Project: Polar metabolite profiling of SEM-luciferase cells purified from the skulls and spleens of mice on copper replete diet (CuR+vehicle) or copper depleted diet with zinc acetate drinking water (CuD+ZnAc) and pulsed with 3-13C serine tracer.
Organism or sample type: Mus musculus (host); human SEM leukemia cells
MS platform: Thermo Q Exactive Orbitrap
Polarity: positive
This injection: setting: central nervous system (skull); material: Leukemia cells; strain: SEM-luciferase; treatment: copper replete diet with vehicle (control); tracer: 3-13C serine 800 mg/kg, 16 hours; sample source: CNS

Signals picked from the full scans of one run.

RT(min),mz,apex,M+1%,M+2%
9.44,446.068,4.4e5,-,-
9.44,591.003,4.4e5,-,-
9.44,490.007,4.2e5,-,-
9.44,456.051,4.2e5,-,-
9.44,365.050,3.8e5,-,-
9.44,285.084,2.7e5,-,-
9.44,263.079,2.7e5,-,-
9.44,156.149,1.6e5,-,-
9.44,198.075,1.5e5,-,-
9.46,771.057,7.0e5,-,-
9.46,262.095,6.4e5,-,-
9.46,353.045,6.3e5,-,-
9.46,300.072,4.5e5,-,-
9.46,411.141,4.3e5,-,-
9.46,491.005,4.1e5,-,-
9.46,416.049,3.9e5,-,-
9.46,776.051,3.5e5,-,-
9.46,202.107,3.4e5,-,-
9.46,274.084,3.3e5,-,-
9.46,965.075,3.2e5,-,-
9.46,956.112,3.2e5,-,-
9.46,491.978,2.9e5,-,-
9.46,83.232,2.8e5,-,-
9.46,152.047,2.0e5,-,-
9.48,545.994,1.4e6,-,-
9.48,646.054,6.2e5,-,-
9.48,184.004,3.9e5,-,-
9.48,480.059,3.8e5,-,-
9.48,314.028,3.4e5,-,-
9.48,630.099,2.7e5,-,-
9.48,96.044,2.5e5,-,-
9.48,347.057,2.2e5,-,-
9.48,156.041,1.8e5,-,-
9.49,484.077,4.8e5,-,-
9.49,180.086,3.9e5,-,-
9.49,444.306,3.7e5,-,-
9.49,917.074,3.3e5,-,-
9.49,83.233,3.2e5,-,-
9.49,912.080,3.2e5,-,-
9.49,396.062,2.4e5,-,-
9.49,104.078,2.1e5,-,-
9.49,572.056,1.6e5,-,-
9.51,851.064,1.2e6,33,-
9.51,245.036,1.0e6,-,-
9.51,756.141,8.9e5,27,-
9.51,607.046,8.3e5,-,-
9.51,512.022,6.0e5,-,-
9.51,386.041,5.6e5,-,-
9.51,897.164,4.2e5,-,-
9.51,118.079,2.6e5,-,-
9.51,71.939,2.0e5,-,-
9.51,489.059,1.8e5,-,-
9.53,342.996,5.1e5,-,-
9.53,141.980,5.0e5,-,-
9.53,549.044,3.9e5,-,-
9.53,194.084,2.7e5,-,-
9.53,119.035,1.9e5,-,-
9.55,142.030,1.4e6,-,-
9.55,868.595,8.7e5,-,-
9.55,532.086,7.1e5,-,-
9.55,778.566,4.2e5,-,-
9.55,939.608,3.8e5,-,-
9.55,283.162,3.5e5,-,-
9.55,787.075,3.0e5,-,-
9.55,425.156,2.5e5,-,-
9.55,758.060,2.4e5,-,-
9.55,104.135,2.3e5,-,-
9.55,372.020,2.0e5,-,-
9.55,166.026,1.9e5,-,-
9.57,283.049,1.2e6,-,-
9.57,142.017,9.8e5,-,-
9.57,347.151,8.3e5,-,-
9.57,636.060,7.5e5,42,-
9.57,283.015,7.0e5,-,-
9.57,104.110,6.6e5,-,-
9.57,142.035,5.1e5,-,-
9.57,798.082,4.8e5,-,-
9.57,142.072,4.4e5,-,-
9.57,634.066,3.0e5,-,-
9.57,898.079,2.9e5,-,-
9.59,184.066,1.4e6,-,-
9.59,787.571,1.2e6,-,-
9.59,143.023,1.0e6,-,-
9.59,717.059,9.8e5,57,-
9.59,697.067,9.2e5,48,-
9.59,110.071,8.6e5,-,-
9.59,576.040,6.7e5,-,-
9.59,353.098,5.5e5,-,-
9.59,270.140,5.4e5,-,-
9.59,532.350,4.8e5,-,-
9.59,647.052,4.8e5,-,-
9.59,70.119,3.7e5,-,-
9.59,979.116,2.9e5,-,-
9.59,794.061,2.0e5,-,-
9.59,106.015,1.5e5,-,-
9.61,880.599,1.0e6,66,-
9.61,728.050,8.5e5,-,-
9.61,220.000,8.2e5,-,-
9.61,78.455,6.2e5,-,-
9.61,653.040,5.6e5,-,-
9.61,668.563,5.4e5,-,-
9.61,78.454,5.1e5,-,-
9.61,70.120,5.1e5,-,-
9.61,858.083,4.9e5,-,-
9.61,988.617,4.9e5,103,-
9.61,465.991,4.8e5,-,-
9.61,711.984,4.8e5,-,-
9.61,105.104,4.4e5,-,-
9.61,306.019,4.2e5,-,-
9.61,820.576,3.8e5,-,-
9.61,842.592,3.8e5,68,-
9.61,838.090,3.7e5,-,-
9.61,928.594,3.6e5,-,-
9.61,679.555,3.5e5,-,-
9.61,94.124,3.4e5,-,-
9.61,138.042,3.0e5,-,-
9.61,466.082,3.0e5,-,-
9.61,797.601,2.9e5,-,-
9.61,784.553,2.8e5,-,-
9.61,919.591,2.7e5,-,-
9.61,94.122,2.6e5,-,-
9.61,86.288,2.2e5,-,-
9.61,85.789,2.1e5,-,-
9.61,86.289,2.1e5,-,-
9.61,85.788,2.1e5,-,-
9.63,950.611,1.5e6,64,-
9.63,646.550,1.4e6,-,-
9.63,70.760,3.2e5,-,-
9.63,80.973,3.1e5,-,-
9.63,730.015,2.9e5,-,-
9.63,869.071,2.8e5,-,-
9.63,952.115,2.2e5,-,-
9.63,118.065,2.1e5,-,-
9.63,513.026,1.9e5,-,-
9.65,142.033,7.6e5,-,-
9.65,157.079,6.9e5,-,-
9.65,141.980,5.4e5,-,-
9.65,204.121,1.6e5,-,-
9.67,138.054,1.0e6,-,-
9.67,371.017,9.8e5,-,-
9.67,757.057,6.7e5,-,-
9.67,570.965,5.5e5,-,-
9.67,858.576,5.4e5,-,-
9.67,966.596,5.1e5,-,-
9.67,755.561,4.4e5,-,-
9.67,929.089,4.0e5,-,-
9.67,439.144,3.9e5,-,-
9.67,233.062,3.2e5,-,-
9.67,132.101,2.5e5,-,-
9.67,853.007,2.4e5,-,-
9.69,755.059,1.4e6,-,-
9.69,684.548,9.3e5,-,-
9.69,896.082,8.2e5,-,-
9.69,826.070,4.3e5,-,-
9.69,874.561,4.0e5,-,-
9.69,270.095,2.4e5,-,-
9.69,117.138,2.4e5,-,-
9.69,184.095,1.5e5,-,-
9.70,945.073,1.2e6,-,-
9.70,76.039,7.8e5,-,-
9.70,788.069,4.6e5,-,-
9.70,407.085,3.9e5,-,-
9.70,685.009,3.2e5,-,-
9.70,297.073,2.9e5,-,-
9.70,766.050,2.7e5,-,-
9.70,312.103,2.4e5,-,-
9.70,129.065,2.1e5,-,-
9.70,150.112,1.9e5,-,-
9.70,210.074,1.9e5,-,-
9.70,234.104,1.4e5,-,-
9.72,733.537,5.3e5,-,-
9.72,141.982,3.2e5,-,-
9.72,326.995,2.8e5,-,-
9.72,232.136,2.7e5,-,-
9.72,198.184,2.2e5,-,-
9.72,912.135,2.0e5,-,-
9.72,75.099,1.6e5,-,-
9.74,761.005,1.2e6,-,-
9.74,902.029,1.2e6,18,-
9.74,522.008,6.3e5,-,-
9.74,161.992,2.8e5,-,-
9.74,668.941,2.8e5,-,-
9.74,278.089,2.7e5,-,-
9.74,204.132,2.5e5,-,-
9.74,708.454,1.9e5,-,-
9.74,209.152,1.9e5,-,-
9.74,248.071,1.8e5,-,-
9.74,432.255,1.4e5,-,-
9.74,812.581,1.3e5,-,-
9.76,422.956,5.5e5,-,-
9.76,402.982,4.0e5,-,-
9.76,543.989,3.4e5,-,-
9.76,358.081,3.0e5,-,-
9.76,782.988,2.4e5,-,-
9.76,232.077,2.3e5,-,-
9.76,154.049,2.2e5,-,-
9.76,116.143,2.1e5,-,-
9.76,71.939,2.0e5,-,-
9.76,588.994,1.9e5,-,-
9.76,396.177,1.7e5,-,-
